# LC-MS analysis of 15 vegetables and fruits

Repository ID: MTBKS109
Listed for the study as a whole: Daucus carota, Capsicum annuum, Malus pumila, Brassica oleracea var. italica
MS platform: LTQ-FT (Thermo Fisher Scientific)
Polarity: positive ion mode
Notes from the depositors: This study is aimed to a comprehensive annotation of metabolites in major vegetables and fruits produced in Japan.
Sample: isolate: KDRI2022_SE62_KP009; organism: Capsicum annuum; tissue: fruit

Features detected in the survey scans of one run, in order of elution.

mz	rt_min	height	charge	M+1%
964.823	24.87	4.2e4	-	-
307.186	24.87	4.2e4	-	-
671.961	24.87	4.1e4	-	-
610.568	24.87	3.0e4	-	-
615.794	24.87	2.8e4	-	-
380.299	24.87	2.1e4	-	-
275.106	24.92	2.7e4	-	-
395.203	25.02	1.4e4	-	-
749.429	25.08	1.2e4	-	-
294.154	25.15	1.6e5	1	13
422.215	25.15	1.2e4	-	-
538.126	25.44	9.8e4	1	25
280.129	25.44	1.4e4	-	-
311.123	25.52	4.5e4	-	-
306.166	25.52	1.9e4	-	-
261.144	25.61	1.5e5	-	-
203.139	25.61	3.7e4	-	-
326.182	25.61	3.5e4	-	-
333.177	25.61	1.7e4	-	-
361.170	25.61	1.1e4	-	-
398.202	25.70	5.2e4	1	22
347.192	25.70	2.0e4	-	-
465.270	25.70	1.7e4	-	-
284.098	25.78	1.1e5	-	-
290.171	25.78	1.3e4	-	-
189.123	25.86	4.6e4	-	-
374.154	25.86	2.4e4	-	-
962.237	25.86	1.6e4	-	-
413.191	25.95	4.1e4	-	-
322.187	25.95	1.6e4	-	-
387.187	25.95	1.2e4	-	-
428.214	26.03	3.9e4	-	-
275.105	26.03	3.7e4	-	-
317.181	26.03	2.1e4	-	-
346.197	26.10	1.1e5	-	-
424.180	26.10	7.2e4	1	19
348.176	26.10	6.5e4	-	-
692.238	26.10	3.6e4	-	-
303.165	26.10	1.9e4	-	-
452.211	26.10	1.7e4	-	-
617.276	26.10	1.6e4	-	-
331.196	26.10	1.2e4	-	-
667.291	26.18	1.4e5	-	-
302.219	26.18	2.8e4	-	-
227.091	26.18	1.9e4	-	-
269.113	26.18	1.6e4	-	-
306.165	26.24	3.4e4	-	-
716.204	26.24	1.3e4	-	-
302.068	26.24	1.2e4	-	-
609.286	26.31	4.1e4	-	-
322.106	26.31	3.3e4	-	-
676.312	26.31	1.3e4	-	-
203.139	26.39	1.4e5	-	-
303.144	26.39	4.7e4	-	-
747.087	26.39	3.2e4	-	-
279.100	26.39	2.7e4	-	-
964.824	26.39	2.6e4	-	-
260.160	26.39	2.1e4	-	-
189.123	26.47	1.1e5	-	-
432.186	26.47	5.6e4	1	28
595.270	26.47	5.1e4	-	-
382.244	26.47	2.8e4	-	-
456.718	26.54	5.8e4	2	50
290.170	26.54	2.4e4	-	-
351.176	26.54	2.2e4	-	-
562.953	26.54	1.1e4	-	-
347.190	26.62	1.1e4	-	-
280.129	26.70	5.8e4	-	-
253.118	26.70	4.7e4	-	-
383.156	26.70	2.7e4	-	-
423.196	26.70	2.4e4	-	-
340.149	26.70	1.5e4	-	-
292.048	26.79	3.4e4	-	-
310.139	26.79	2.8e4	-	-
671.129	26.88	3.8e4	-	-
959.679	26.88	1.4e4	-	-
465.752	26.97	3.4e4	-	-
294.144	26.97	3.0e4	-	-
271.074	26.97	1.4e4	-	-
457.252	27.07	1.1e5	-	-
217.154	27.07	6.2e4	-	-
913.500	27.07	4.4e4	-	-
424.181	27.15	1.2e5	-	-
302.218	27.15	9.4e4	-	-
382.245	27.15	7.1e4	-	-
445.110	27.15	3.2e4	-	-
269.113	27.15	3.0e4	-	-
478.137	27.15	3.0e4	-	-
227.091	27.15	2.7e4	-	-
334.161	27.15	2.4e4	-	-
283.129	27.15	1.7e4	-	-
389.202	27.15	1.4e4	-	-
322.186	27.24	4.4e4	-	-
317.180	27.24	2.0e4	-	-
260.160	27.33	3.0e4	-	-
351.176	27.33	1.8e4	-	-
253.118	27.41	1.0e5	-	-
521.274	27.41	3.9e4	2	66
375.186	27.41	3.6e4	-	-
572.242	27.41	2.6e4	-	-
